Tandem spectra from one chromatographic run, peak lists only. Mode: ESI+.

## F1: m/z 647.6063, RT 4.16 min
201.1234 0.105 / 233.1644 0.246 / 241.0808 0.245 / 242.1875 0.121 / 260.1967 1.000 / 261.1568 0.118 / 261.2004 0.181 / 263.1032 0.115 / 270.1465 0.179 / 313.1519 0.110
331.1567 0.100 / 360.1574 0.212 / 388.1497 0.923 / 389.1522 0.159 / 390.1553 0.137 / 407.2648 0.405 / 408.2688 0.144 / 439.2542 0.184 / 450.7487 0.105 / 473.2405 0.220
476.2364 0.116 / 495.2792 0.151 / 501.2344 0.119 / 510.2377 0.129 / 567.2785 0.127 / 612.3096 0.104 / 645.3424 0.160 / 645.8286 0.107

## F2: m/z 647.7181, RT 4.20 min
233.1644 0.288 / 235.1052 0.168 / 241.0819 0.227 / 242.1862 0.162 / 247.1434 0.246 / 260.1969 1.000 / 261.1596 0.157 / 261.2008 0.185 / 270.1451 0.157 / 331.1834 0.147
354.1902 0.122 / 360.1568 0.368 / 360.2069 0.197 / 369.6949 0.135 / 379.1606 0.141 / 388.1494 0.845 / 389.1520 0.225 / 407.2663 0.533 / 426.2423 0.130 / 430.2263 0.120
451.2150 0.155 / 467.2379 0.153 / 473.2385 0.189 / 501.2334 0.157 / 535.7729 0.122 / 546.7840 0.135 / 569.2676 0.177 / 645.3258 0.122

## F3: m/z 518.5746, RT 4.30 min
147.1147 0.090 / 197.1649 0.039 / 213.1227 0.032 / 225.1629 0.032 / 231.1132 0.836 / 232.1162 0.158 / 233.1641 0.073 / 241.0955 0.032 / 242.1859 0.139 / 243.1716 0.037
243.1902 0.049 / 245.1268 0.039 / 259.1076 0.197 / 260.1132 0.039 / 260.1969 1.000 / 261.1194 0.044 / 261.1994 0.124 / 270.1816 0.056 / 342.2024 0.030 / 344.1977 0.042
372.1896 0.085 / 373.1922 0.038 / 407.2642 0.092 / 417.2463 0.049 / 500.2813 0.053 / 518.5822 0.041

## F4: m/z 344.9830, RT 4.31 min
183.1125 0.244 / 184.1137 0.188 / 186.1255 0.263 / 187.1451 0.146 / 220.1355 0.188 / 271.2130 0.165 / 279.1446 0.213 / 281.1602 0.263 / 297.1552 0.305 / 326.1816 0.616
327.1909 0.154 / 336.1667 1.000 / 337.1644 0.344

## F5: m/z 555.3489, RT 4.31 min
185.1642 0.099 / 197.1285 0.051 / 213.1245 0.033 / 213.1601 0.205 / 214.1624 0.037 / 227.1028 0.071 / 244.1289 1.000 / 245.1325 0.096 / 270.1406 0.032 / 312.2285 0.045
329.1562 0.041 / 343.1960 0.226 / 344.1977 0.048 / 442.2701 0.048

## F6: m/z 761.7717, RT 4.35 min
273.1191 0.619 / 296.1205 0.691 / 759.3476 1.000 / 759.3729 0.869

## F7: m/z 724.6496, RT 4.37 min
217.1326 0.373 / 245.1308 0.443 / 268.1659 0.310 / 286.1768 0.267 / 348.1664 0.643 / 365.1930 1.000 / 445.2174 0.565 / 493.2704 0.263 / 497.2327 0.271 / 502.5858 0.283
522.2896 0.278 / 528.2715 0.404 / 539.7786 0.663 / 540.2770 0.408 / 543.2733 0.329 / 560.2716 0.329 / 564.2883 0.412 / 568.2750 0.322 / 575.2706 0.283 / 581.2839 0.298
581.3285 0.337 / 592.2883 0.361 / 593.7849 0.271 / 609.3186 0.271 / 624.8029 0.259 / 627.3251 0.632 / 632.3353 0.784 / 633.3425 0.365

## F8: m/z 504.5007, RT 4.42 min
173.0924 0.534 / 174.0926 0.095 / 183.1491 0.079 / 185.1279 0.190 / 203.0816 0.213 / 211.1431 0.157 / 217.1353 0.057 / 223.1060 0.097 / 226.1180 0.059 / 245.0921 1.000
245.1304 0.142 / 246.0960 0.227 / 260.1959 0.157 / 286.1374 0.108 / 295.1670 0.144 / 311.1443 0.062 / 320.1594 0.443 / 321.1625 0.069 / 330.1816 0.094 / 332.1955 0.098
337.1569 0.059 / 358.1787 0.075 / 392.2154 0.118 / 402.2502 0.076 / 436.1938 0.074 / 486.2676 0.116 / 489.7212 0.059 / 491.2703 0.075

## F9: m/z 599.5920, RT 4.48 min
201.1230 0.117 / 203.1396 0.196 / 211.1449 0.079 / 213.1264 0.050 / 227.1746 0.053 / 229.1187 0.062 / 229.1553 0.098 / 244.1296 0.054 / 268.1667 0.088 / 270.1442 0.083
271.1494 0.069 / 284.0866 0.287 / 351.1656 0.155 / 353.2541 0.075 / 369.1760 1.000 / 370.1789 0.129 / 371.1830 0.057 / 381.2524 0.047 / 397.1710 0.828 / 398.1726 0.200
399.1748 0.048 / 429.2675 0.049 / 464.2494 0.060 / 482.2601 0.219 / 483.2659 0.075 / 510.2538 0.181 / 511.2541 0.055 / 597.3689 0.187

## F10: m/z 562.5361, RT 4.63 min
187.1082 1.000 / 188.1132 0.088 / 201.1217 0.141 / 217.1302 0.058 / 229.1182 0.439 / 230.1203 0.079 / 242.1481 0.084 / 245.1282 0.148 / 246.1301 0.062 / 326.1744 0.070
330.1818 0.100 / 334.1751 0.471 / 335.1793 0.105 / 358.2084 0.058 / 376.1840 0.080 / 388.1512 0.060 / 388.1849 0.056 / 398.1864 0.152 / 431.7188 0.054 / 455.7657 0.055
473.2397 0.064 / 493.2518 0.058 / 507.9213 0.055 / 518.2905 0.056 / 527.2608 0.093 / 542.8076 0.055 / 543.2497 0.064 / 559.7193 0.057

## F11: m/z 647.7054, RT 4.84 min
147.0775 0.067 / 197.1289 0.099 / 225.1239 0.051 / 242.1489 0.058 / 244.1326 0.044 / 249.1595 0.535 / 250.1634 0.088 / 260.1597 0.980 / 261.1636 0.177 / 277.1549 0.149
288.1536 0.048 / 360.1920 0.151 / 361.1957 0.055 / 388.1864 1.000 / 389.1891 0.289 / 390.1916 0.055 / 398.2018 0.090 / 423.2243 0.177 / 441.3044 0.056 / 466.2370 0.047
473.2751 0.360 / 474.2798 0.129 / 501.2682 0.270 / 502.2742 0.110 / 564.2831 0.092 / 592.3232 0.050 / 644.3557 0.281 / 645.3622 0.099

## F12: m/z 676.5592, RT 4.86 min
223.1078 0.156 / 230.0768 0.031 / 238.0811 0.035 / 258.1446 0.077 / 313.1136 0.086 / 341.1092 0.839 / 342.1122 0.120 / 408.1866 0.157 / 426.1977 1.000 / 427.1998 0.212
428.2031 0.036 / 454.1923 0.478 / 455.1953 0.101 / 601.2610 0.048

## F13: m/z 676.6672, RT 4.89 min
223.1076 0.161 / 230.0772 0.035 / 238.0829 0.047 / 258.1443 0.075 / 261.1590 0.039 / 295.1018 0.036 / 313.1152 0.115 / 323.0997 0.033 / 336.1930 0.036 / 341.1082 0.859
342.1104 0.139 / 408.1862 0.162 / 426.1973 1.000 / 427.2004 0.257 / 428.2026 0.053 / 445.2241 0.035 / 454.1920 0.584 / 455.1939 0.124 / 601.2617 0.078 / 648.3359 0.032
658.2830 0.051

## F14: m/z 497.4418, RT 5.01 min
166.0878 0.056 / 197.1295 0.049 / 207.1130 0.205 / 208.1159 0.038 / 217.1334 1.000 / 218.1371 0.198 / 235.1070 0.299 / 236.1091 0.040 / 245.1291 0.505 / 246.1324 0.165
247.1352 0.037 / 253.1184 0.499 / 254.1199 0.075 / 312.1925 0.036 / 314.1499 0.037 / 329.1461 0.033 / 332.1601 0.280 / 333.1648 0.106 / 350.1692 0.038 / 352.2096 0.040
382.1765 0.068 / 383.1804 0.045 / 400.1858 0.074 / 401.1899 0.050 / 410.1683 0.038 / 423.2391 0.045 / 479.2268 0.041 / 480.2333 0.032

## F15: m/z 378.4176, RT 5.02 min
201.1241 0.072 / 217.1329 0.042 / 219.1495 1.000 / 220.1526 0.256 / 229.1556 0.060 / 231.1703 0.197 / 245.1266 0.040 / 247.1445 0.083

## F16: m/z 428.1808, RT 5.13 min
176.0721 0.039 / 189.1024 0.096 / 217.0973 0.037 / 218.0813 0.176 / 235.1079 1.000 / 236.1098 0.187 / 263.1036 0.056 / 313.1544 0.036

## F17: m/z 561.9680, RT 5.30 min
169.0975 0.191 / 201.1247 0.033 / 203.1389 0.140 / 235.1076 0.291 / 247.1109 0.130 / 263.1024 0.140 / 300.1913 1.000 / 301.1952 0.156 / 304.1306 0.053 / 360.1549 0.074
360.1862 0.042 / 361.1561 0.038 / 413.1838 0.041 / 431.1898 0.033

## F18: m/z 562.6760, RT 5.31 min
169.0975 0.168 / 197.1283 0.035 / 203.1388 0.065 / 205.0981 0.039 / 217.1345 0.057 / 233.1269 0.055 / 235.1079 0.271 / 236.1106 0.045 / 245.1267 0.051 / 247.1113 0.152
259.1081 0.032 / 261.1231 0.039 / 263.1022 0.132 / 282.1798 0.051 / 300.1913 1.000 / 301.1949 0.141 / 302.1974 0.056 / 304.1324 0.042 / 360.1552 0.095 / 361.1581 0.031
413.1774 0.040 / 431.1913 0.075 / 465.2123 0.040

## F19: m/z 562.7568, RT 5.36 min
169.0969 0.176 / 197.1278 0.097 / 203.1379 0.098 / 235.1087 0.345 / 244.1302 0.055 / 245.1287 0.058 / 247.1088 0.064 / 261.1237 0.057 / 263.1026 0.201 / 282.1852 0.060
298.1746 0.052 / 300.1913 1.000 / 301.1940 0.260 / 302.1516 0.058 / 332.1630 0.055 / 342.1475 0.049 / 360.1546 0.102 / 368.1631 0.062 / 413.1778 0.073 / 418.2117 0.078
431.1942 0.072 / 431.2668 0.049 / 474.2679 0.055 / 493.2553 0.066 / 494.2702 0.050 / 501.2681 0.052 / 506.2718 0.057 / 531.2927 0.060

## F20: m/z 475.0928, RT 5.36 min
183.1493 0.050 / 211.1440 0.049 / 217.1345 0.104 / 219.1483 0.167 / 220.1528 0.031 / 229.1545 1.000 / 230.1565 0.119 / 231.1620 0.034 / 245.1275 0.156 / 247.1435 0.077
283.1443 0.080 / 376.2223 0.072

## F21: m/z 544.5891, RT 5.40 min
173.0925 1.000 / 174.0949 0.107 / 183.1498 0.044 / 197.1286 0.147 / 198.1301 0.058 / 211.1451 0.049 / 217.1332 0.071 / 225.1242 0.071 / 226.1271 0.033 / 244.1335 0.038
245.1294 0.067 / 284.1610 0.032 / 298.1791 0.032 / 320.1598 0.457 / 321.1643 0.089 / 342.2365 0.031 / 372.1904 0.091 / 373.1935 0.034 / 421.7437 0.036 / 475.2916 0.039
528.2468 0.032

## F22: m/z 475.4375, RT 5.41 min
183.1483 0.055 / 217.1341 0.115 / 218.1364 0.034 / 219.1493 0.179 / 225.1236 0.046 / 229.1552 1.000 / 230.1581 0.114 / 231.1683 0.038 / 245.1287 0.110 / 246.1309 0.068
247.1437 0.075 / 283.1435 0.052 / 358.2132 0.036 / 376.2228 0.066

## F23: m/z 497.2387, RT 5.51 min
201.1224 0.067 / 207.1131 0.135 / 213.0874 0.064 / 217.1334 1.000 / 218.1367 0.162 / 219.1373 0.053 / 221.1261 0.053 / 235.1080 0.321 / 236.1107 0.282 / 245.1287 0.451
246.1309 0.114 / 253.1185 0.311 / 254.1229 0.117 / 263.1029 0.098 / 264.1040 0.135 / 332.1606 0.167 / 364.1838 0.063 / 382.1747 0.056 / 400.1821 0.121 / 497.2380 0.071

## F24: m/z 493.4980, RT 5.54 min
187.1443 0.196 / 215.1392 0.159 / 217.1344 0.118 / 218.0814 0.054 / 231.1707 0.271 / 232.1768 0.056 / 235.1081 1.000 / 236.1118 0.166 / 245.0918 0.071 / 253.1193 0.094
263.1034 0.653 / 264.1063 0.118 / 265.1113 0.062 / 279.1682 0.164 / 287.1473 0.063 / 318.1455 0.055 / 332.1624 0.064 / 362.1693 0.057

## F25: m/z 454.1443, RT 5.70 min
166.1222 0.036 / 183.1503 0.258 / 197.1286 0.084 / 199.1831 0.043 / 211.1440 0.312 / 212.1508 0.058 / 227.1124 0.048 / 227.1752 0.040 / 229.1547 1.000 / 230.1573 0.141
231.1590 0.059 / 245.1857 0.184 / 251.1527 0.063 / 258.1563 0.041 / 279.1485 0.088 / 307.1287 0.054 / 319.7120 0.037 / 322.1742 0.034 / 324.2273 0.058 / 342.2386 0.370
370.1827 0.034 / 426.2582 0.034

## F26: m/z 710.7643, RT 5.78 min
183.1498 0.033 / 211.1441 0.038 / 227.1754 0.066 / 240.1702 0.126 / 268.1654 0.087 / 310.2117 0.038 / 339.2385 0.040 / 351.2021 0.249 / 352.2050 0.058 / 367.2329 0.051
379.1969 0.525 / 380.1999 0.086 / 429.2703 0.057 / 464.2864 1.000 / 465.2891 0.250 / 492.2814 0.744 / 493.2835 0.189 / 563.3545 0.164 / 564.3563 0.059 / 591.3486 0.294
592.3520 0.089 / 692.3945 0.053

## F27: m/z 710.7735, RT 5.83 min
183.1495 0.059 / 211.1459 0.065 / 227.1756 0.681 / 228.1794 0.115 / 240.1707 0.119 / 268.1639 0.105 / 282.2175 0.092 / 310.2121 0.057 / 314.2043 0.075 / 351.2013 0.296
352.2044 0.104 / 367.2332 0.063 / 379.1964 0.839 / 380.1964 0.137 / 429.2700 0.066 / 430.2734 0.057 / 464.2856 1.000 / 465.2897 0.213 / 486.2907 0.074 / 492.2811 0.789
493.2827 0.237 / 494.2847 0.077 / 563.3536 0.159 / 564.3583 0.058 / 582.3246 0.063 / 591.3495 0.391 / 592.3494 0.078 / 692.4023 0.063

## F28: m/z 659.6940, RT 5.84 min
183.1510 0.055 / 187.1079 0.167 / 197.1281 0.052 / 233.1653 0.223 / 234.1677 0.099 / 244.1311 0.055 / 247.1425 0.067 / 257.0887 0.080 / 261.1596 0.891 / 262.1639 0.191
270.1435 0.059 / 286.1414 0.065 / 286.1750 0.093 / 300.1913 0.153 / 301.1954 0.056 / 302.0994 0.050 / 330.2014 0.075 / 358.2156 0.063 / 360.2281 1.000 / 361.2297 0.252
362.2042 0.059 / 445.3149 0.086 / 446.3199 0.056 / 457.2741 0.055 / 473.3098 0.190 / 474.3150 0.052 / 657.3215 0.050 / 657.3751 0.069

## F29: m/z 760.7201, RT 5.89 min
187.1080 0.221 / 215.1018 0.146 / 219.1505 0.065 / 244.1277 0.062 / 247.1459 0.132 / 261.1597 0.060 / 300.1917 0.086 / 328.1876 0.055 / 350.1791 0.069 / 354.1616 0.060
362.1714 1.000 / 363.1729 0.233 / 427.2504 0.065 / 433.2412 0.074 / 434.2472 0.070 / 461.2380 0.764 / 462.2422 0.275 / 463.2436 0.070 / 465.2093 0.203 / 475.2536 0.069
482.2345 0.332 / 483.2336 0.115 / 546.3239 0.071 / 574.3204 0.395 / 575.3295 0.106 / 595.3132 0.065 / 601.7850 0.066 / 613.3286 0.181

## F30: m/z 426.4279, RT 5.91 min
166.0864 0.049 / 188.0725 0.076 / 205.0949 0.059 / 233.1646 1.000 / 234.1682 0.210 / 235.1670 0.060 / 261.1597 0.111 / 267.1493 0.611 / 268.1523 0.121 / 279.1695 0.620
280.1728 0.083 / 295.1390 0.050

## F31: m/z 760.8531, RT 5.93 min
187.1070 0.312 / 188.1109 0.156 / 201.1250 0.147 / 215.1040 0.116 / 229.1188 0.248 / 267.1507 0.179 / 300.1912 0.107 / 317.1504 0.130 / 350.1800 0.190 / 362.1714 0.844
363.1725 0.187 / 392.2149 0.150 / 441.2142 0.133 / 461.2374 0.884 / 462.2374 0.257 / 465.2082 0.714 / 466.2137 0.160 / 482.2350 1.000 / 483.2379 0.330 / 574.3206 0.293
575.3234 0.156 / 578.2932 0.130 / 595.3124 0.154 / 596.3265 0.124 / 613.3272 0.331 / 614.3319 0.213 / 715.3612 0.128 / 758.4087 0.109

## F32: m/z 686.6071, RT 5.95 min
183.1497 0.156 / 211.1452 0.269 / 231.1703 0.179 / 240.1702 0.208 / 242.0766 0.091 / 256.1076 0.135 / 268.1659 0.820 / 269.1664 0.123 / 274.1173 0.326 / 286.1762 0.097
302.1130 0.106 / 328.2229 1.000 / 329.2256 0.186 / 339.2402 0.104 / 359.1336 0.190 / 367.2355 0.123 / 383.1706 0.144 / 385.2446 0.919 / 386.2471 0.150 / 454.2421 0.088
466.2642 0.091 / 541.2763 0.257 / 569.2692 0.315 / 570.2736 0.138 / 571.3223 0.134 / 572.3260 0.089 / 640.3442 0.093 / 668.3386 0.132

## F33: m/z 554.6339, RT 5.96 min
183.1495 0.448 / 184.1528 0.062 / 185.1658 0.069 / 211.1445 0.485 / 212.1483 0.043 / 213.1595 0.100 / 227.1758 0.032 / 229.1545 0.145 / 245.1855 0.238 / 246.1161 0.047
276.1706 0.036 / 277.1150 0.041 / 310.2116 0.074 / 324.2282 0.082 / 328.2220 0.069 / 342.2386 1.000 / 343.2413 0.177 / 344.2460 0.032 / 441.3012 0.031

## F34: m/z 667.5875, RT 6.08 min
226.0819 0.065 / 229.1547 1.000 / 230.1577 0.137 / 280.1276 0.040 / 297.1556 0.408 / 298.1572 0.060 / 325.1504 0.711 / 326.1541 0.143 / 327.1548 0.032 / 342.2378 0.100
343.2432 0.032 / 410.2394 0.137 / 411.2416 0.059 / 438.2338 0.198 / 439.2353 0.042

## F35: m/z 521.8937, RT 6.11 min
233.1654 0.147 / 261.1588 0.040 / 263.1392 1.000 / 264.1415 0.125 / 326.1816 0.039 / 343.2086 0.100 / 456.2920 0.053

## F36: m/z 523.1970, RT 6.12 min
233.1654 0.144 / 234.1687 0.036 / 261.1586 0.043 / 263.1393 1.000 / 264.1422 0.185

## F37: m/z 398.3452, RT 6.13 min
154.0865 0.046 / 159.0808 0.042 / 172.0975 0.191 / 173.1020 0.037 / 187.1115 0.051 / 204.1018 0.086 / 205.1065 0.050 / 215.1066 0.207 / 232.1333 0.076 / 243.0999 0.036
260.1259 0.062 / 261.1118 0.141 / 263.1396 0.091 / 264.1435 0.035 / 274.1088 0.084 / 276.1235 0.056 / 277.1252 0.042 / 278.1387 1.000 / 279.1416 0.146 / 292.1172 0.086

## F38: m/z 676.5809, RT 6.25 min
169.0979 0.068 / 203.1396 0.030 / 229.1181 0.139 / 245.1280 0.046 / 300.1920 1.000 / 301.1947 0.143 / 316.1643 0.052 / 376.1861 0.092 / 388.1489 0.081 / 447.2588 0.225
448.2614 0.061 / 473.2384 0.085 / 544.2726 0.073

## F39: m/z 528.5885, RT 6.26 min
159.0932 0.088 / 170.0599 0.151 / 171.0628 0.079 / 183.1487 0.723 / 184.1522 0.085 / 209.1273 0.086 / 211.1444 0.580 / 229.1550 0.106 / 239.1178 0.256 / 245.1861 0.422
256.1443 0.378 / 257.1287 0.216 / 267.1129 0.278 / 284.1389 0.573 / 285.1389 0.102 / 300.1724 0.083 / 300.1911 0.117 / 301.1562 0.077 / 302.1489 0.181 / 306.2173 0.080
334.2125 0.153 / 342.2385 1.000 / 343.2416 0.193 / 352.2002 0.281 / 397.2214 0.262 / 398.2252 0.098 / 511.2885 0.273 / 512.2949 0.108

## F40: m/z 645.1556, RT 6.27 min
169.0978 0.092 / 201.1230 0.143 / 211.1430 0.067 / 217.1332 0.126 / 235.1060 0.076 / 244.1292 1.000 / 245.1319 0.180 / 247.1428 0.095 / 294.1464 0.067 / 327.1427 0.060
342.2378 0.076 / 347.1924 0.061 / 355.1392 0.236 / 357.2111 0.148 / 373.1354 0.077 / 376.1852 0.085 / 392.1804 0.171 / 458.2256 0.088 / 460.1689 0.158 / 461.1627 0.068
468.2284 0.066 / 528.2834 0.060 / 528.3170 0.076 / 545.2602 0.069 / 556.2344 0.070 / 573.2521 0.310 / 627.2923 0.063 / 643.3594 0.066

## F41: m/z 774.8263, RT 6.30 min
187.1082 0.078 / 201.1235 0.036 / 219.1487 0.033 / 229.1183 0.204 / 247.1440 0.094 / 300.1917 0.087 / 331.1641 0.039 / 360.2268 0.039 / 376.1869 1.000 / 377.1893 0.222
378.1923 0.034 / 447.2587 0.071 / 475.2551 0.991 / 476.2574 0.239 / 477.2602 0.049 / 560.3445 0.036 / 588.3382 0.241 / 589.3416 0.076

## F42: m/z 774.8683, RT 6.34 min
187.1085 0.073 / 201.1244 0.048 / 229.1183 0.193 / 230.1219 0.032 / 247.1440 0.078 / 300.1917 0.114 / 331.1652 0.057 / 376.1861 1.000 / 377.1893 0.244 / 447.2574 0.072
475.2545 0.921 / 476.2571 0.296 / 477.2592 0.044 / 560.3415 0.067 / 588.3378 0.237 / 589.3418 0.098 / 590.3419 0.031

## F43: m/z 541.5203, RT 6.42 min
217.0961 0.047 / 218.0806 0.088 / 229.1124 0.050 / 233.1648 0.090 / 235.1072 1.000 / 236.1127 0.123 / 245.0927 0.049 / 263.1024 0.519 / 264.1059 0.086 / 267.1493 0.086
279.1702 0.868 / 280.1728 0.086 / 295.1440 0.097 / 365.1537 0.042 / 410.1663 0.042 / 497.7507 0.064 / 506.7441 0.054 / 532.2557 0.062

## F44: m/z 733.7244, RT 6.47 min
213.1593 0.059 / 215.1377 0.064 / 229.1188 0.088 / 235.1451 0.123 / 243.1343 0.104 / 245.1286 0.385 / 246.1320 0.047 / 261.1449 0.120 / 263.1390 0.517 / 264.1422 0.049
314.2080 0.084 / 332.1945 0.053 / 342.2014 0.051 / 358.2097 0.526 / 359.2149 0.090 / 360.2141 0.134 / 376.2230 1.000 / 377.2262 0.224 / 443.2470 0.113 / 447.2955 0.162
448.2985 0.049 / 471.2823 0.050 / 473.2946 0.093 / 475.2903 0.567 / 476.2943 0.171 / 574.3434 0.052 / 604.3323 0.301 / 605.3357 0.096

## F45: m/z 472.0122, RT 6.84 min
169.0978 0.123 / 181.0613 0.044 / 199.0730 0.067 / 219.1497 0.150 / 227.0667 0.141 / 233.1655 0.136 / 244.1293 1.000 / 245.1325 0.194 / 246.1331 0.049 / 247.1443 0.317
248.1467 0.060 / 261.1591 0.197 / 262.1623 0.065 / 293.1848 0.045 / 294.1443 0.094 / 312.1562 0.381 / 313.1574 0.104 / 340.1504 0.378 / 357.2137 0.067 / 358.2127 0.066
360.2287 0.096 / 441.2184 0.063 / 459.2233 0.168 / 460.2228 0.052 / 469.2286 0.054

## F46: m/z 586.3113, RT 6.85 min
183.1491 0.070 / 229.1540 1.000 / 230.1571 0.179 / 244.1279 0.065 / 245.1288 0.117 / 263.1406 0.071 / 312.1541 0.059 / 328.2209 0.077 / 358.1757 0.053 / 376.2227 0.126
487.2228 0.078

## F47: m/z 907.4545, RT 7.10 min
300.1888 0.031 / 340.1869 0.031 / 443.2378 0.064 / 443.7379 0.044 / 487.2164 0.147 / 488.2210 0.051 / 488.2767 0.033 / 505.2644 0.051 / 586.2839 0.093 / 587.2864 0.045
681.3931 0.067 / 682.3989 0.040 / 691.3848 0.030 / 699.3701 0.055 / 700.3694 0.046 / 729.3548 0.029 / 800.3787 0.033 / 823.3449 0.031 / 836.4143 0.050 / 885.4704 0.411
886.4728 0.219 / 887.4720 0.085 / 888.4861 0.038 / 905.4459 0.044 / 907.4532 1.000

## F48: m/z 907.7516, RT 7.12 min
300.1890 0.059 / 443.2400 0.149 / 443.7389 0.059 / 444.2414 0.060 / 459.2245 0.054 / 460.2243 0.047 / 487.2154 0.203 / 487.9362 0.041 / 488.2226 0.080 / 488.2749 0.055
505.2632 0.043 / 545.7734 0.043 / 558.2901 0.048 / 586.2851 0.170 / 587.2906 0.090 / 588.2881 0.054 / 600.2766 0.043 / 681.3907 0.133 / 682.3971 0.053 / 699.3676 0.115
700.3733 0.069 / 731.4086 0.043 / 771.3845 0.045 / 885.4745 1.000 / 886.4757 0.449 / 887.4785 0.154 / 888.4805 0.072 / 904.4355 0.041

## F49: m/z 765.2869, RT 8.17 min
204.0878 0.051 / 214.0698 0.053 / 236.1107 0.737 / 237.1134 0.111 / 238.1077 0.081 / 293.0981 0.815 / 293.1322 1.000 / 294.0995 0.175 / 294.1344 0.307 / 302.1024 0.061
311.1082 0.283 / 332.1071 0.059 / 380.1643 0.212 / 381.1643 0.054 / 398.1710 0.105 / 399.1779 0.057 / 473.1576 0.060 / 506.1925 0.108 / 567.2100 0.430 / 568.2142 0.105
569.2133 0.056 / 585.2224 0.333 / 586.2237 0.174 / 587.2268 0.074 / 603.2306 0.088

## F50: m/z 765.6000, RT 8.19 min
188.0560 0.059 / 232.0818 0.085 / 236.1112 0.733 / 237.1129 0.105 / 238.1076 0.053 / 271.0940 0.066 / 275.0872 0.086 / 293.0972 1.000 / 293.1318 0.967 / 294.1030 0.128
294.1339 0.227 / 295.1064 0.068 / 295.1333 0.054 / 311.1081 0.316 / 332.1100 0.077 / 380.1618 0.088 / 381.1653 0.073 / 398.1767 0.132 / 497.2322 0.064 / 506.1944 0.095
507.1971 0.066 / 567.2102 0.414 / 568.2120 0.090 / 585.2211 0.436 / 586.2236 0.109 / 603.2305 0.098 / 604.2336 0.063 / 709.8627 0.055

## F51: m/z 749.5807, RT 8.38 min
236.1105 0.742 / 237.1131 0.136 / 238.1073 0.052 / 249.1080 0.039 / 259.0928 0.045 / 277.1031 0.658 / 278.1054 0.076 / 279.1071 0.042 / 293.1315 1.000 / 294.1345 0.172
364.1689 0.079 / 365.1738 0.044 / 382.1790 0.213 / 383.1813 0.068 / 508.2092 0.072 / 508.2805 0.033 / 569.2264 0.436 / 570.2286 0.115 / 571.2299 0.034 / 587.2333 0.031

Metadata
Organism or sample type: Sorangium cellulosum
Instrument: maXis 4G
Sample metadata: strain: So ceGT47; method: SPL-MS2; medium: H medium; extract: culture extract
Study: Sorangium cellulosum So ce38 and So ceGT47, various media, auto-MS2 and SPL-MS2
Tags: myxobacteria, Sorangium cellulosum, SPL-MS2
